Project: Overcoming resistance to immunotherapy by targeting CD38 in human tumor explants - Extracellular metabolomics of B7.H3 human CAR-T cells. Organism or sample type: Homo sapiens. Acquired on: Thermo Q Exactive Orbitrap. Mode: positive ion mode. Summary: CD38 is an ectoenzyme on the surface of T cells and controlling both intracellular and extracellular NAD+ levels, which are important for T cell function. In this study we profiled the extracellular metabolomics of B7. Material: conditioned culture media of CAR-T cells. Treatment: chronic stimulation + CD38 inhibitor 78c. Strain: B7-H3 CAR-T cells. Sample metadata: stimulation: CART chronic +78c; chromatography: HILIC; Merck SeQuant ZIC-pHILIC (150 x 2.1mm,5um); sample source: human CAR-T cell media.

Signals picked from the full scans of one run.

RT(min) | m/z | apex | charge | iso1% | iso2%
0.10 | 171.113 | 3.8e6 | - | - | -
0.64 | 171.113 | 3.6e6 | - | - | -
0.70 | 171.113 | 3.7e6 | - | - | -
0.88 | 171.113 | 3.8e6 | - | - | -
1.24 | 171.113 | 3.9e6 | - | - | -
1.34 | 171.113 | 4.0e6 | - | - | -
1.54 | 98.071 | 4.8e6 | - | - | -
1.54 | 112.087 | 3.5e6 | - | - | -
1.60 | 654.332 | 4.8e6 | 1 | 36 | 8
1.64 | 391.284 | 3.7e6 | 1 | 24 | -
1.68 | 742.637 | 4.2e6 | 1 | 45 | 12
1.70 | 714.605 | 1.7e7 | 1 | 42 | 11
1.70 | 713.609 | 3.7e6 | - | - | -
1.70 | 760.584 | 3.6e6 | 1 | 51 | 12
1.72 | 686.574 | 1.6e7 | 1 | 42 | 10
1.72 | 685.577 | 3.8e6 | - | - | -
1.73 | 393.286 | 1.2e7 | 1 | 21 | 3
1.73 | 376.259 | 5.6e6 | 1 | 22 | 15
1.75 | 432.238 | 3.6e7 | 1 | 26 | 5
1.77 | 119.085 | 7.0e6 | - | - | -
1.79 | 415.212 | 7.0e7 | 1 | 27 | 4
1.79 | 409.179 | 9.6e6 | 1 | 24 | 3
1.79 | 327.253 | 3.5e6 | 1 | 21 | 12
1.81 | 149.060 | 4.6e7 | 1 | 10 | -
1.81 | 315.123 | 1.4e7 | 1 | 20 | 2
1.81 | 332.149 | 1.0e7 | 1 | 20 | 3
1.85 | 218.139 | 5.3e6 | 1 | 11 | -
1.87 | 163.075 | 4.0e6 | 1 | 11 | -
1.91 | 367.132 | 1.5e7 | 1 | 20 | 4
1.91 | 369.079 | 4.3e6 | 1 | 24 | -
1.93 | 414.184 | 1.4e7 | 1 | 25 | -
1.97 | 176.063 | 3.9e6 | - | - | -
1.98 | 176.077 | 1.1e7 | - | - | -
1.98 | 142.032 | 1.0e7 | 1 | 7 | -
1.98 | 398.114 | 3.8e6 | - | - | -
2.00 | 352.132 | 9.8e7 | 1 | 16 | 3
2.00 | 373.062 | 3.3e7 | 1 | 17 | 11
2.00 | 189.069 | 2.3e7 | 1 | 7 | 5
2.00 | 91.054 | 1.5e7 | 1 | 7 | -
2.00 | 161.042 | 8.8e6 | - | - | -
2.00 | 686.231 | 5.1e6 | 1 | 41 | -
2.00 | 76.798 | 4.3e6 | - | - | -
2.00 | 494.142 | 4.1e6 | - | - | -
2.02 | 335.106 | 2.0e9 | 1 | 18 | 4
2.02 | 160.043 | 1.4e9 | 1 | 7 | 5
2.02 | 176.071 | 7.1e8 | 1 | 11 | -
2.02 | 357.088 | 2.6e8 | 1 | 18 | 4
2.02 | 691.186 | 8.6e7 | 1 | 37 | 12
2.02 | 307.111 | 3.4e7 | 1 | 15 | -
2.02 | 476.307 | 5.7e6 | 1 | 26 | -
2.02 | 353.117 | 5.2e6 | - | - | -
2.04 | 114.037 | 1.2e8 | 1 | 6 | 4
2.04 | 438.169 | 5.1e6 | - | - | -
2.06 | 432.280 | 9.1e6 | 1 | 21 | -
2.08 | 388.254 | 1.1e7 | 1 | 17 | -
2.08 | 351.101 | 5.0e6 | 1 | 18 | -
2.08 | 643.225 | 4.7e6 | 1 | 31 | 8
2.10 | 309.126 | 3.0e8 | 1 | 16 | 4
2.12 | 228.159 | 6.7e7 | 1 | 13 | -
2.12 | 331.109 | 1.0e7 | 1 | 16 | -
2.12 | 380.164 | 4.1e6 | 1 | 23 | -
2.14 | 344.228 | 1.7e7 | 1 | 14 | -
2.16 | 427.153 | 1.2e7 | 1 | 28 | -
2.16 | 249.134 | 9.5e6 | 1 | 14 | -
2.18 | 300.202 | 2.0e7 | 1 | 12 | 18
2.18 | 283.175 | 1.2e7 | 1 | 11 | -
2.18 | 198.113 | 8.5e6 | 1 | 10 | -
2.18 | 190.119 | 4.5e6 | - | - | -
2.19 | 180.102 | 4.7e7 | 1 | 11 | -
2.19 | 250.107 | 7.3e6 | 1 | 11 | -
2.19 | 197.129 | 6.8e6 | 1 | 12 | -
2.19 | 281.095 | 5.0e6 | 1 | 17 | -
2.19 | 374.171 | 4.8e6 | 1 | 21 | -
2.19 | 227.103 | 3.7e6 | - | - | -
2.21 | 352.132 | 1.5e8 | 1 | 17 | 4
2.21 | 192.160 | 3.3e7 | 1 | 9 | -
2.21 | 528.181 | 3.2e7 | 1 | 30 | 4
2.21 | 239.149 | 3.0e7 | 1 | 11 | 3
2.21 | 216.123 | 1.9e7 | 1 | 11 | -
2.21 | 353.117 | 1.4e7 | 1 | 11 | 5
2.21 | 550.163 | 9.7e6 | 1 | 27 | -
2.21 | 240.123 | 6.5e6 | 1 | 14 | -
2.21 | 256.175 | 6.4e6 | - | - | -
2.21 | 239.139 | 4.5e6 | 1 | 15 | -
2.21 | 374.114 | 4.3e6 | 1 | 19 | -
2.21 | 215.139 | 3.9e6 | 1 | 10 | -
2.21 | 304.129 | 3.8e6 | - | - | -
2.21 | 202.086 | 3.7e6 | - | - | -
2.23 | 454.110 | 8.6e6 | 1 | 25 | 8
2.29 | 212.095 | 2.1e7 | 1 | 7 | -
2.29 | 171.113 | 5.3e6 | 1 | 10 | -
2.31 | 184.061 | 9.6e6 | 1 | 9 | -
2.35 | 195.123 | 1.8e7 | 1 | 9 | -
2.39 | 139.123 | 7.2e6 | 1 | 10 | -
2.39 | 213.087 | 5.1e6 | 1 | 25 | -
2.41 | 114.091 | 1.5e7 | 1 | 6 | -
2.41 | 515.170 | 7.5e6 | 1 | 27 | 4
2.41 | 141.066 | 5.2e6 | 1 | 7 | -
2.42 | 169.134 | 7.0e7 | 1 | 10 | -
2.44 | 239.066 | 4.3e7 | 1 | 10 | -
2.44 | 178.086 | 1.1e7 | 1 | 10 | -
2.44 | 214.107 | 6.5e6 | 1 | 12 | -
2.44 | 195.077 | 3.6e6 | 1 | 11 | -
2.46 | 167.082 | 9.4e7 | 1 | 9 | 1
2.48 | 160.076 | 5.6e7 | 1 | 10 | 1
2.48 | 104.071 | 4.6e6 | - | - | -
2.52 | 181.026 | 8.2e6 | 1 | 5 | -
2.54 | 172.133 | 4.4e6 | 1 | 12 | -
2.60 | 125.071 | 1.7e7 | 1 | 7 | -
2.68 | 194.081 | 3.1e7 | 1 | 11 | -
2.68 | 151.097 | 1.2e7 | 1 | 7 | -
2.68 | 155.118 | 1.0e7 | 1 | 8 | -
2.68 | 185.092 | 8.0e6 | 1 | 9 | -
2.68 | 112.087 | 5.4e6 | - | - | -
2.68 | 124.087 | 4.8e6 | 1 | 5 | -
2.70 | 169.097 | 3.6e6 | - | - | -
2.71 | 124.063 | 7.7e6 | 1 | 7 | 17
2.71 | 183.077 | 3.6e6 | 1 | 8 | -
2.73 | 171.077 | 5.4e6 | 1 | 8 | -
2.77 | 156.066 | 7.1e7 | 1 | 8 | -
2.79 | 211.108 | 3.8e6 | 1 | 11 | -
2.81 | 157.050 | 6.4e6 | 1 | 9 | -
2.83 | 111.055 | 6.4e6 | 1 | 6 | -
2.85 | 166.098 | 1.2e8 | 1 | 9 | -
2.85 | 190.098 | 7.0e6 | 1 | 13 | -
2.87 | 149.071 | 1.4e7 | 1 | 8 | -
2.87 | 137.071 | 4.0e6 | - | - | -
2.89 | 134.081 | 1.2e7 | - | - | -
2.97 | 155.082 | 3.3e7 | 1 | 9 | -
2.97 | 102.055 | 2.6e7 | 1 | 5 | -
2.97 | 118.086 | 4.8e6 | 1 | 7 | -
2.99 | 79.021 | 3.0e7 | 1 | 3 | 6
2.99 | 134.081 | 2.1e7 | 1 | 7 | -
3.00 | 243.097 | 8.8e7 | 1 | 10 | 1
3.00 | 167.093 | 2.0e7 | - | - | -
3.02 | 123.055 | 6.6e8 | 1 | 7 | -
3.02 | 79.021 | 3.3e7 | 1 | 3 | 5
3.04 | 124.052 | 4.6e6 | 1 | 7 | -
3.10 | 90.055 | 5.5e6 | 1 | 3 | -
3.12 | 167.093 | 3.4e7 | 1 | 7 | -
3.12 | 425.138 | 1.6e7 | 1 | 21 | 4
3.12 | 83.060 | 7.8e6 | - | - | -
3.12 | 190.050 | 5.2e6 | 1 | 11 | -
3.14 | 97.076 | 4.1e7 | 1 | 6 | -
3.14 | 246.170 | 1.2e7 | 1 | 14 | -
3.14 | 263.096 | 5.9e6 | 1 | 13 | 5
3.14 | 141.066 | 4.3e6 | 1 | 9 | -
3.14 | 213.087 | 3.9e6 | 1 | 21 | -
3.16 | 136.087 | 4.3e6 | 1 | 9 | -
3.18 | 120.066 | 1.9e7 | 1 | 5 | 3
3.20 | 355.063 | 1.3e8 | 1 | 20 | 4
3.20 | 200.055 | 3.6e6 | 1 | 8 | -
3.22 | 166.098 | 6.5e7 | - | - | -
3.22 | 192.087 | 1.8e7 | 1 | 8 | -
3.22 | 149.071 | 8.7e6 | - | - | -
3.22 | 212.103 | 7.3e6 | 1 | 10 | -
3.23 | 184.108 | 4.5e6 | 1 | 9 | -
3.27 | 113.071 | 6.7e6 | - | - | -
3.31 | 187.071 | 3.7e6 | 1 | 11 | 21
3.41 | 204.123 | 4.7e6 | - | - | -
3.47 | 160.043 | 6.6e6 | - | - | -
3.51 | 185.092 | 1.1e8 | 1 | 8 | -
3.51 | 207.074 | 4.7e6 | 1 | 9 | -
3.51 | 127.082 | 3.6e6 | - | - | -
3.53 | 113.071 | 1.1e7 | - | - | -
3.56 | 127.087 | 5.2e8 | 1 | 6 | -
3.56 | 109.076 | 3.8e7 | 1 | 8 | 1
3.56 | 128.090 | 3.5e7 | 1 | 3 | -
3.56 | 167.082 | 8.4e6 | 1 | 9 | -
3.56 | 152.071 | 8.3e6 | - | - | -
3.56 | 169.061 | 7.3e6 | 1 | 7 | -
3.56 | 202.071 | 6.6e6 | - | - | -
3.58 | 95.060 | 4.6e6 | - | - | -
3.62 | 184.061 | 3.9e6 | 1 | 10 | -
3.66 | 113.071 | 5.7e7 | 1 | 5 | 1
3.66 | 200.055 | 7.8e6 | 1 | 9 | -
3.66 | 95.060 | 7.7e6 | 1 | 7 | -
3.70 | 232.154 | 3.0e7 | 1 | 13 | -
3.70 | 199.080 | 4.2e6 | 1 | 6 | -
3.70 | 196.078 | 3.7e6 | - | - | -
3.70 | 124.076 | 3.5e6 | - | - | -
3.74 | 170.081 | 5.0e8 | 1 | 9 | 1
3.74 | 152.071 | 6.7e7 | 1 | 9 | -
3.74 | 134.060 | 1.1e7 | 1 | 9 | -
3.74 | 347.141 | 6.1e6 | 1 | 16 | -
3.78 | 128.090 | 1.8e7 | - | - | -
3.80 | 83.060 | 4.3e6 | - | - | -
3.80 | 151.062 | 3.6e6 | - | - | -
3.82 | 168.066 | 1.7e7 | 1 | 9 | 3
3.82 | 143.082 | 1.5e7 | 1 | 7 | -
3.82 | 125.071 | 3.8e6 | 1 | 9 | -
3.84 | 150.055 | 9.7e6 | - | - | -
3.89 | 150.076 | 7.1e6 | - | - | -
3.89 | 234.134 | 5.9e6 | 1 | 11 | -
3.89 | 213.087 | 3.5e6 | - | - | -
4.01 | 154.050 | 1.2e7 | 1 | 7 | -
4.01 | 279.059 | 8.6e6 | - | - | -
4.01 | 171.077 | 7.3e6 | 1 | 8 | -
4.03 | 172.060 | 2.2e8 | 1 | 8 | 1
4.03 | 335.106 | 1.4e8 | 1 | 17 | 4
4.11 | 74.060 | 6.0e6 | 1 | 4 | -
4.11 | 215.103 | 4.5e6 | - | - | -
4.12 | 257.077 | 6.0e7 | 1 | 12 | -
4.12 | 127.087 | 1.0e7 | - | - | -
4.12 | 112.087 | 7.1e6 | - | - | -
4.12 | 98.071 | 6.7e6 | - | - | -
4.12 | 137.046 | 6.3e6 | 1 | 7 | -
4.12 | 101.071 | 5.6e6 | - | - | -
4.12 | 251.077 | 4.6e6 | 1 | 12 | -
4.12 | 97.076 | 4.5e6 | - | - | -
4.12 | 215.139 | 3.9e6 | 1 | 12 | -
4.12 | 140.082 | 3.8e6 | - | - | -
4.14 | 232.081 | 9.3e6 | 1 | 9 | -
4.22 | 130.050 | 4.9e6 | - | - | -
4.24 | 180.087 | 1.3e8 | 1 | 7 | 1
4.24 | 112.051 | 5.6e6 | 1 | 5 | -
4.32 | 130.050 | 6.6e6 | 1 | 7 | -
4.34 | 127.039 | 4.5e6 | - | - | -
4.37 | 143.082 | 6.3e7 | 1 | 7 | -
4.37 | 125.071 | 8.3e6 | - | - | -
4.37 | 186.076 | 4.4e6 | 1 | 10 | -
4.39 | 375.098 | 2.1e7 | 1 | 17 | -
4.39 | 290.123 | 2.0e7 | 1 | 15 | 2
4.39 | 328.139 | 1.6e7 | 1 | 17 | 2
4.39 | 310.129 | 1.1e7 | - | - | -
4.39 | 112.039 | 7.6e6 | 1 | 6 | 21
4.39 | 705.226 | 4.1e6 | 1 | 42 | 18
4.39 | 155.082 | 3.6e6 | 1 | 11 | -
4.41 | 391.072 | 4.5e6 | - | - | -
4.41 | 242.100 | 3.8e6 | 1 | 10 | -
4.43 | 220.118 | 6.4e7 | 1 | 10 | -
4.43 | 410.120 | 5.4e6 | 1 | 22 | 13
4.45 | 160.043 | 8.9e6 | - | - | -
4.51 | 117.085 | 1.5e7 | - | - | -
4.51 | 210.134 | 6.0e6 | 1 | 9 | -
4.51 | 115.087 | 3.8e6 | 1 | 4 | -
4.53 | 466.176 | 2.8e7 | 1 | 24 | 4
4.55 | 157.097 | 3.3e7 | 1 | 7 | -
4.55 | 114.062 | 6.2e6 | - | - | -
4.55 | 358.154 | 3.7e6 | 1 | 17 | -
4.59 | 218.139 | 3.2e7 | 1 | 12 | -
4.60 | 227.125 | 7.6e7 | 1 | 8 | -
4.60 | 166.073 | 5.5e6 | - | - | -
4.62 | 114.066 | 1.0e9 | 1 | 5 | -
4.62 | 117.085 | 3.1e7 | - | - | -
4.62 | 115.063 | 1.1e7 | 1 | 6 | -
4.62 | 230.144 | 4.0e6 | - | - | -
4.66 | 114.069 | 1.6e7 | - | - | -
4.66 | 114.071 | 7.0e6 | - | - | -
4.66 | 114.062 | 6.1e6 | - | - | -
4.70 | 198.087 | 1.4e8 | 1 | 9 | -
4.70 | 289.055 | 1.7e7 | - | - | -
4.70 | 125.071 | 1.1e7 | 1 | 6 | -
4.70 | 138.066 | 5.5e6 | - | - | -
4.70 | 180.077 | 4.8e6 | - | - | -
4.72 | 118.065 | 3.6e6 | - | - | -
4.74 | 129.105 | 1.3e7 | - | - | -
4.78 | 118.065 | 1.0e7 | - | - | -
4.81 | 86.060 | 4.0e6 | - | - | -
4.83 | 245.095 | 1.8e7 | 1 | 9 | -
4.83 | 454.135 | 5.6e6 | 1 | 26 | 5
4.83 | 410.175 | 5.2e6 | - | - | -
4.83 | 227.085 | 3.7e6 | - | - | -
4.85 | 120.076 | 4.6e6 | - | - | -
4.87 | 353.116 | 3.3e8 | 1 | 18 | 4
4.87 | 309.127 | 3.9e7 | - | - | -
4.87 | 229.155 | 5.1e6 | - | - | -
4.87 | 107.049 | 4.1e6 | 1 | 11 | -
4.89 | 166.086 | 9.0e8 | 1 | 10 | -
4.89 | 120.081 | 6.2e8 | 1 | 9 | -
4.89 | 144.081 | 7.7e6 | 1 | 14 | -
4.89 | 131.049 | 6.4e6 | 1 | 10 | -
4.89 | 190.086 | 4.7e6 | 1 | 14 | -
4.91 | 103.054 | 2.9e7 | 1 | 11 | -
4.93 | 176.114 | 8.3e7 | - | - | -
4.93 | 129.105 | 4.4e7 | - | - | -
4.93 | 118.065 | 1.7e7 | 1 | 10 | 11
4.93 | 149.060 | 8.8e6 | 1 | 12 | -
4.93 | 166.079 | 6.9e6 | - | - | -
4.93 | 355.122 | 6.6e6 | 1 | 11 | -
4.93 | 166.092 | 4.2e6 | - | - | -
4.93 | 120.084 | 3.9e6 | 1 | 13 | 8
4.93 | 128.101 | 3.8e6 | - | - | -
4.95 | 160.043 | 1.0e7 | - | - | -
4.95 | 175.110 | 6.7e6 | - | - | -
4.95 | 391.073 | 4.3e6 | 1 | 21 | -
4.95 | 83.060 | 3.8e6 | - | - | -
5.10 | 276.144 | 4.4e7 | 1 | 13 | 1
5.12 | 294.155 | 1.1e8 | 1 | 14 | 2
5.12 | 231.098 | 1.8e7 | - | - | -
5.12 | 104.071 | 4.0e6 | 1 | 8 | -
5.14 | 171.076 | 5.8e6 | 1 | 12 | -
5.16 | 302.125 | 7.8e6 | 1 | 15 | -
5.16 | 313.092 | 3.7e6 | - | - | -
5.18 | 158.118 | 4.5e7 | 1 | 9 | -
5.18 | 146.081 | 7.8e6 | 1 | 7 | -
5.18 | 140.107 | 7.1e6 | 1 | 11 | -
5.20 | 111.081 | 4.8e6 | 1 | 11 | -
5.20 | 291.119 | 4.2e6 | - | - | -
5.22 | 148.061 | 2.2e7 | 1 | 6 | -
5.22 | 310.147 | 1.9e7 | 1 | 10 | 6
5.22 | 185.092 | 1.7e7 | 1 | 9 | -
5.22 | 210.114 | 1.6e7 | - | - | -
5.22 | 193.088 | 9.3e6 | - | - | -
5.22 | 309.151 | 9.1e6 | - | - | -
5.22 | 314.088 | 7.5e6 | 1 | 8 | -
5.22 | 86.060 | 6.6e6 | 1 | 6 | -
5.22 | 120.066 | 4.9e6 | - | - | -
5.22 | 215.070 | 4.7e6 | 1 | 10 | -
5.22 | 209.118 | 3.7e6 | - | - | -
5.24 | 112.051 | 6.1e6 | 1 | 5 | 11
5.24 | 293.121 | 3.9e6 | 1 | 10 | -
5.26 | 141.066 | 1.1e7 | - | - | -
5.26 | 140.107 | 6.3e6 | 1 | 12 | -
5.27 | 137.046 | 2.9e8 | 1 | 5 | -
5.27 | 159.028 | 2.0e7 | 1 | 6 | -
5.29 | 86.096 | 3.8e7 | 1 | 9 | -
5.29 | 202.071 | 9.5e6 | 1 | 10 | -
5.29 | 138.043 | 4.2e6 | - | - | -
5.33 | 173.092 | 7.4e7 | - | - | -
5.35 | 268.140 | 1.8e7 | - | - | -
5.37 | 133.106 | 3.2e7 | - | - | -
5.39 | 86.097 | 1.5e8 | - | - | -
5.39 | 174.096 | 5.8e6 | - | - | -
5.45 | 86.096 | 2.2e8 | 1 | 0 | -
5.47 | 187.108 | 1.9e7 | 1 | 9 | -
5.48 | 132.097 | 8.6e6 | - | - | -
5.48 | 209.092 | 8.5e6 | - | - | -
5.48 | 92.110 | 5.0e6 | - | - | -
5.48 | 133.099 | 4.0e6 | - | - | -
5.50 | 132.106 | 5.9e6 | - | - | -
5.54 | 132.102 | 1.0e9 | 1 | 7 | -
5.54 | 86.096 | 2.4e8 | 1 | 6 | -
5.56 | 139.119 | 3.1e7 | - | - | -
5.56 | 173.129 | 4.5e6 | - | - | -
5.62 | 86.096 | 2.1e8 | 1 | 0 | -
5.62 | 466.201 | 3.6e6 | 1 | 25 | -
5.71 | 155.082 | 1.4e7 | 1 | 8 | -
5.73 | 76.076 | 3.9e6 | 1 | 5 | -
5.75 | 204.123 | 7.3e7 | 1 | 10 | 1
5.75 | 335.106 | 5.5e6 | 1 | 19 | 3
5.75 | 130.086 | 3.9e6 | - | - | -
5.77 | 120.081 | 4.7e6 | - | - | -
5.81 | 114.066 | 1.8e7 | 1 | 4 | 4
5.81 | 73.076 | 4.6e6 | - | - | -
5.83 | 130.086 | 5.7e6 | 1 | 7 | 12
5.92 | 139.119 | 2.5e7 | - | - | -
5.92 | 87.100 | 1.7e7 | 1 | 3 | -
5.92 | 132.098 | 7.4e6 | - | - | -
5.94 | 132.106 | 5.2e6 | - | - | -
5.96 | 118.082 | 3.9e6 | - | - | -
5.98 | 86.096 | 2.7e8 | 1 | 0 | -
6.00 | 235.165 | 3.0e7 | 1 | 10 | -
6.00 | 139.119 | 2.6e7 | - | - | -
6.00 | 87.100 | 1.5e7 | - | - | -
6.00 | 118.082 | 4.8e6 | - | - | -
6.04 | 118.083 | 5.0e6 | - | - | -
6.08 | 118.086 | 7.3e8 | 1 | 6 | -
6.12 | 309.127 | 5.2e6 | 1 | 11 | -
6.13 | 133.032 | 3.1e7 | - | - | -
6.19 | 133.105 | 2.3e7 | - | - | -
6.19 | 133.072 | 5.9e6 | - | - | -
6.21 | 174.124 | 1.1e7 | 1 | 7 | -
6.21 | 155.054 | 5.8e6 | - | - | -
6.21 | 102.055 | 4.2e6 | - | - | -
6.23 | 135.028 | 4.4e6 | - | - | -
6.25 | 119.090 | 1.2e7 | - | - | -
6.29 | 188.071 | 1.9e8 | 1 | 12 | 1
6.29 | 205.097 | 1.6e8 | 1 | 12 | 1
6.29 | 146.060 | 9.3e6 | - | - | -
6.29 | 159.092 | 5.9e6 | 1 | 11 | -
6.29 | 118.065 | 4.9e6 | 1 | 9 | -
6.33 | 104.053 | 2.8e7 | - | - | -
6.33 | 151.062 | 2.5e7 | 1 | 2 | 5
6.33 | 203.103 | 1.8e7 | - | - | -
6.33 | 144.081 | 5.8e6 | 1 | 12 | -
6.35 | 150.058 | 4.3e8 | 1 | 0 | 5
6.35 | 133.032 | 1.1e8 | 1 | 5 | 5
6.36 | 114.066 | 9.4e6 | - | - | -
6.36 | 309.127 | 4.4e6 | 1 | 17 | -
6.40 | 156.072 | 4.2e7 | - | - | -
6.40 | 138.049 | 1.3e7 | - | - | -
6.42 | 102.055 | 8.8e6 | - | - | -
6.48 | 118.123 | 5.5e6 | 1 | 6 | -
6.56 | 112.051 | 4.4e7 | 1 | 5 | -
6.56 | 102.055 | 9.1e6 | - | - | -
6.56 | 487.179 | 6.3e6 | 1 | 18 | 4
6.56 | 120.066 | 5.1e6 | 1 | 6 | -
6.56 | 90.055 | 3.7e6 | - | - | -
6.57 | 170.118 | 5.3e6 | 1 | 10 | -
6.59 | 244.093 | 2.4e7 | - | - | -
6.65 | 204.134 | 2.9e7 | 1 | 9 | 1
6.71 | 171.077 | 8.6e6 | 1 | 7 | -
6.71 | 171.113 | 5.8e6 | 1 | 9 | 2
6.73 | 130.050 | 6.2e6 | - | - | -
6.77 | 212.095 | 2.2e7 | - | - | -
6.77 | 185.092 | 1.1e7 | 1 | 8 | -
6.79 | 312.111 | 1.3e7 | 1 | 11 | 4
6.79 | 227.086 | 4.8e6 | 1 | 5 | -
6.79 | 152.057 | 4.2e6 | 1 | 5 | -
